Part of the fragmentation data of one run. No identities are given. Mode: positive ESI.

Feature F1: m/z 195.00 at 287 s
(79.054,72)
(107.047,84)
(107.083,169)
(117.073,44)
(121.059,45)
(121.082,45)
(131.083,140)
(135.076,95)
(136.054,665)
(149.075,999)
(163.074,533)
(177.088,217)

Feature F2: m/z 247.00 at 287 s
(83.035,120)
(85.025,365)
(146.059,159)
(172.862,347)
(188.075,724)
(201.098,749)
(229.143,999)

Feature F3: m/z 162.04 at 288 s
(57.069,57)
(70.064,127)
(73.028,999)
(99.966,95)
(116.070,408)

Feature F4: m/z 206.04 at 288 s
(73.031,706)
(146.063,999)
(178.082,276)

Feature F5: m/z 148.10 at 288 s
(56.047,156)
(65.038,336)
(77.034,274)
(84.044,764)
(91.052,199)
(92.050,999)

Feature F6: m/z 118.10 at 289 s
(55.935,125)
(58.065,999)
(59.074,310)
(71.930,347)
(72.938,547)
(89.939,137)

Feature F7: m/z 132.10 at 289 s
(50.013,144)
(51.023,276)
(55.936,114)
(62.928,141)
(62.985,81)
(71.931,312)
(72.925,65)
(72.934,163)
(73.938,253)
(77.037,999)
(86.093,224)
(89.934,72)
(89.940,148)
(90.902,849)
(90.944,73)
(104.047,285)
(105.034,117)
(105.048,52)

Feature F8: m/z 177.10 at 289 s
(55.934,115)
(65.037,93)
(71.934,344)
(72.935,99)
(89.040,109)
(91.055,184)
(94.900,226)
(96.960,266)
(115.059,41)
(117.031,125)
(117.065,125)
(117.073,42)
(121.028,85)
(132.082,133)
(135.925,338)
(149.024,999)

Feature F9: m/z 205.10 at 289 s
(85.029,121)
(95.090,85)
(118.063,815)
(121.023,48)
(132.080,352)
(146.061,476)
(149.029,214)
(159.086,331)
(187.033,239)
(188.070,999)

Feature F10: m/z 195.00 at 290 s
(121.077,999)
(121.086,285)
(135.042,603)
(136.049,454)
(149.074,792)
(149.087,158)
(163.071,166)
(163.081,497)
(177.093,345)

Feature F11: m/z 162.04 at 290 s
(70.065,210)
(73.028,999)
(77.038,328)
(103.036,73)
(105.033,527)
(106.067,74)
(116.054,51)
(116.070,260)
(126.067,80)
(144.043,57)
(144.068,115)

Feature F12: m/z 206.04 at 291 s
(132.048,999)
(164.908,558)
(189.069,797)

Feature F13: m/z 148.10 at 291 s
(65.037,788)
(65.041,525)
(76.025,909)
(77.040,572)
(84.042,478)
(120.045,999)
(130.046,445)

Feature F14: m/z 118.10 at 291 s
(55.933,81)
(58.065,999)
(59.073,236)
(59.930,72)
(71.929,168)
(72.936,237)
(76.930,57)
(89.939,107)

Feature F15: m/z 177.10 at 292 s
(65.039,288)
(67.054,234)
(72.937,122)
(72.945,122)
(77.035,63)
(89.941,271)
(91.056,999)
(95.048,383)
(107.085,222)
(115.051,307)
(117.069,390)
(117.933,388)
(129.068,365)
(131.051,245)
(131.088,737)
(135.076,415)
(149.021,698)
(159.059,90)
(159.080,866)

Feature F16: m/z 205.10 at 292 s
(91.058,636)
(115.054,159)
(117.056,241)
(118.066,564)
(124.084,248)
(130.067,634)
(136.967,260)
(145.074,89)
(146.058,999)
(186.969,608)
(188.067,305)
(188.074,203)
(203.005,106)
(205.098,318)

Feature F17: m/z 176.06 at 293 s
(56.939,999)

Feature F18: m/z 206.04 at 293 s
(73.029,272)
(104.047,372)
(132.043,314)
(152.080,337)
(160.104,461)
(160.957,347)
(187.980,999)

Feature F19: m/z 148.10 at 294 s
(61.927,186)
(65.037,999)
(77.036,621)
(84.044,325)
(84.051,325)
(92.046,509)
(92.055,566)
(102.035,417)
(116.050,127)
(120.047,388)
(130.028,673)

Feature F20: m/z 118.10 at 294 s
(55.935,120)
(58.065,999)
(59.073,259)
(71.929,208)
(72.080,60)
(72.937,396)
(89.941,141)

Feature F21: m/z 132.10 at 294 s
(50.014,68)
(51.023,224)
(55.932,92)
(62.931,69)
(72.930,54)
(72.938,75)
(73.938,95)
(77.038,999)
(90.904,380)
(90.941,104)
(104.049,295)
(105.030,133)

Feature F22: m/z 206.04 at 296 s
(55.933,148)
(160.095,999)

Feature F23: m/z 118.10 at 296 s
(55.933,90)
(58.065,999)
(59.072,273)
(59.082,42)
(71.929,206)
(72.937,602)
(89.938,126)

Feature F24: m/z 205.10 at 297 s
(91.051,114)
(117.057,86)
(117.070,43)
(118.068,281)
(131.968,183)
(132.047,137)
(144.078,48)
(145.071,336)
(146.055,96)
(146.061,464)
(149.023,219)
(173.070,157)
(186.971,999)
(188.072,710)

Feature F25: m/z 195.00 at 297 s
(93.070,189)
(121.077,215)
(149.077,637)
(149.097,319)
(159.079,82)
(163.076,999)
(175.116,173)
(177.086,174)

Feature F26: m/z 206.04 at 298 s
(73.033,675)
(121.060,217)
(132.039,340)
(159.981,999)

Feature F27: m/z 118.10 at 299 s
(55.933,133)
(56.943,41)
(58.065,999)
(59.073,263)
(71.930,244)
(72.937,485)
(89.939,135)

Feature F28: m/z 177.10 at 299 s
(55.935,211)
(72.936,193)
(77.043,149)
(91.059,323)
(94.903,275)
(96.961,500)
(117.930,123)
(121.028,62)
(149.022,999)

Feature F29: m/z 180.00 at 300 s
(51.021,162)
(77.039,363)
(105.033,999)
(120.952,178)

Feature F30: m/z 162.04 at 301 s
(73.028,999)
(116.051,60)
(116.071,364)
(134.068,194)
(144.043,168)

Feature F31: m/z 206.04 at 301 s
(132.043,756)
(160.089,999)

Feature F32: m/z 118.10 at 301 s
(55.933,106)
(58.065,999)
(59.072,283)
(71.928,177)
(72.937,485)
(89.938,194)

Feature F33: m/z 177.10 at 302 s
(55.934,255)
(65.038,110)
(72.938,466)
(79.052,243)
(89.938,194)
(91.056,260)
(105.067,140)
(115.058,475)
(121.032,150)
(131.089,469)
(135.928,318)
(149.021,999)
(159.081,172)

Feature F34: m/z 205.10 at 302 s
(84.012,47)
(115.052,222)
(117.056,56)
(130.060,177)
(130.926,178)
(131.966,179)
(132.046,60)
(132.076,298)
(132.940,60)
(143.073,248)
(146.059,689)
(148.936,126)
(149.025,285)
(159.068,65)
(159.096,65)
(186.971,999)
(188.066,71)

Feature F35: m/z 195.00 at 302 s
(67.054,654)
(79.057,355)
(91.053,508)
(93.068,385)
(108.053,138)
(117.068,432)
(131.084,914)
(149.078,812)
(149.102,999)
(151.862,328)
(159.079,671)
(177.086,531)
(177.113,177)

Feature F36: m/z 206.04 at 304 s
(73.027,782)
(119.072,999)
(146.057,829)
(163.068,876)

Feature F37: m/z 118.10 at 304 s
(55.934,161)
(57.888,41)
(58.064,999)
(59.072,267)
(71.928,237)
(72.937,411)
(89.939,144)

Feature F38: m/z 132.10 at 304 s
(50.015,199)
(51.021,318)
(53.035,60)
(55.938,46)
(62.928,98)
(71.931,113)
(72.935,364)
(73.938,220)
(77.039,999)
(86.095,114)
(90.902,941)
(90.945,59)
(104.048,413)
(104.059,63)
(105.034,202)

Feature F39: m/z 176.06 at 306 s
(130.066,999)

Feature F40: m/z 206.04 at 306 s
(160.101,999)

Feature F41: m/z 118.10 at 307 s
(55.933,130)
(58.064,999)
(59.072,249)
(71.929,236)
(72.936,434)
(76.935,60)
(89.940,153)

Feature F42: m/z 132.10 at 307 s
(50.013,69)
(51.022,379)
(55.933,130)
(62.932,46)
(71.928,74)
(72.928,116)
(72.938,344)
(73.939,143)
(77.038,851)
(86.096,108)
(89.933,110)
(90.902,999)
(90.939,214)
(104.049,224)
(105.030,129)
(113.958,124)

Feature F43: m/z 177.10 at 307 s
(55.935,363)
(59.070,99)
(65.038,104)
(72.937,110)
(79.057,173)
(91.053,401)
(94.898,189)
(116.060,279)
(131.081,370)
(133.065,149)
(149.024,999)
(149.036,158)
(159.079,571)
(160.070,245)

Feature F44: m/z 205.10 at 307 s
(67.055,103)
(115.056,370)
(117.061,68)
(118.064,680)
(130.063,286)
(132.041,324)
(146.059,999)
(149.021,344)
(186.970,86)
(188.070,558)
(205.097,449)

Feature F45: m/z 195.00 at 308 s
(67.051,246)
(91.055,477)
(131.082,802)
(136.043,584)
(136.060,350)
(149.074,733)
(149.090,245)
(149.100,245)
(163.070,767)
(165.065,257)
(177.088,999)
(177.095,267)

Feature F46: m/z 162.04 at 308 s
(70.067,168)
(73.029,999)
(116.070,737)

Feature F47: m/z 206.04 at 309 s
(73.031,999)
(84.960,135)
(128.061,165)
(132.045,168)

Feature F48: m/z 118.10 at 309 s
(55.934,72)
(58.065,999)
(59.073,228)
(71.929,164)
(72.937,514)
(89.942,158)

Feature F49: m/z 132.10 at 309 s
(50.014,80)
(51.022,159)
(55.935,103)
(72.926,41)
(72.934,236)
(73.936,164)
(77.037,650)
(86.098,90)
(90.902,999)
(90.945,127)
(104.054,256)
(105.035,202)
(113.964,52)

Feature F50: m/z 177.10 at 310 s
(55.933,335)
(55.938,69)
(56.940,105)
(71.927,118)
(72.936,525)
(89.042,262)
(89.943,132)
(91.054,310)
(93.037,313)
(96.958,457)
(100.958,93)
(114.972,99)
(117.031,461)
(117.043,226)
(117.933,639)
(131.083,53)
(131.106,53)
(145.027,759)
(149.022,999)
(160.080,117)

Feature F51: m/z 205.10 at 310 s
(79.056,363)
(130.919,700)
(132.047,235)
(146.059,999)
(149.025,498)
(169.092,531)
(186.967,558)

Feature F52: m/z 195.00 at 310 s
(77.036,319)
(93.068,234)
(121.064,400)
(121.084,999)
(136.047,424)
(149.085,887)
(163.068,464)

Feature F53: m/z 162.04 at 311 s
(73.029,999)
(77.040,57)
(116.071,338)
(116.081,47)
(134.078,50)
(144.049,130)

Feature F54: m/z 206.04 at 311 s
(91.051,628)
(136.074,307)
(146.899,638)
(160.091,999)
(189.071,362)

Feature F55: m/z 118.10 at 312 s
(55.933,253)
(57.056,70)
(58.065,999)
(59.072,323)
(71.929,246)
(72.937,707)
(76.932,65)
(89.939,261)
(113.965,53)

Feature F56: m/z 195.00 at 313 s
(67.053,248)
(77.044,544)
(121.066,999)

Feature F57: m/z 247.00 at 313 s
(81.068,232)
(91.047,164)
(119.052,375)
(121.063,189)
(123.075,572)
(169.089,894)
(187.093,999)
(201.093,122)
(205.853,370)
(229.075,260)
(229.142,130)

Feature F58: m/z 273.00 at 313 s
(72.936,53)
(137.012,72)
(138.982,221)
(161.987,105)
(162.988,52)
(164.866,105)
(165.002,255)
(176.995,82)
(180.996,167)
(191.017,57)
(193.026,114)
(219.007,243)
(237.022,999)
(255.023,166)

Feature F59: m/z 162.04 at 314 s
(70.067,48)
(73.029,999)
(98.960,58)
(99.964,58)
(116.073,506)
(144.070,69)
(146.086,70)

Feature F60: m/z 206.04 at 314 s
(84.959,504)
(136.077,850)
(151.072,672)
(159.951,921)
(188.073,999)

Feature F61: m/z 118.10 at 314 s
(55.934,210)
(58.065,999)
(59.072,280)
(71.929,161)
(72.937,592)
(89.939,209)

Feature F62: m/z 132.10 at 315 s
(50.014,66)
(51.023,339)
(55.933,120)
(55.941,47)
(56.931,126)
(62.928,118)
(71.931,195)
(72.931,143)
(72.940,326)
(73.937,192)
(77.038,557)
(86.098,194)
(90.903,999)
(104.045,149)
(113.948,89)
(113.971,156)

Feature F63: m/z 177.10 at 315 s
(55.936,293)
(65.037,119)
(72.938,339)
(91.053,94)
(93.031,189)
(94.901,191)
(96.958,121)
(115.047,158)
(119.085,53)
(121.064,108)
(131.085,56)
(135.083,228)
(135.924,114)
(141.072,116)
(149.023,999)
(149.040,269)
(158.963,62)

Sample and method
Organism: Mus musculus
Instrument: ABI Sciex 5600 TripleTOF
Genotype: wild type
Treatment: none (chow diet)
Material: serum
Run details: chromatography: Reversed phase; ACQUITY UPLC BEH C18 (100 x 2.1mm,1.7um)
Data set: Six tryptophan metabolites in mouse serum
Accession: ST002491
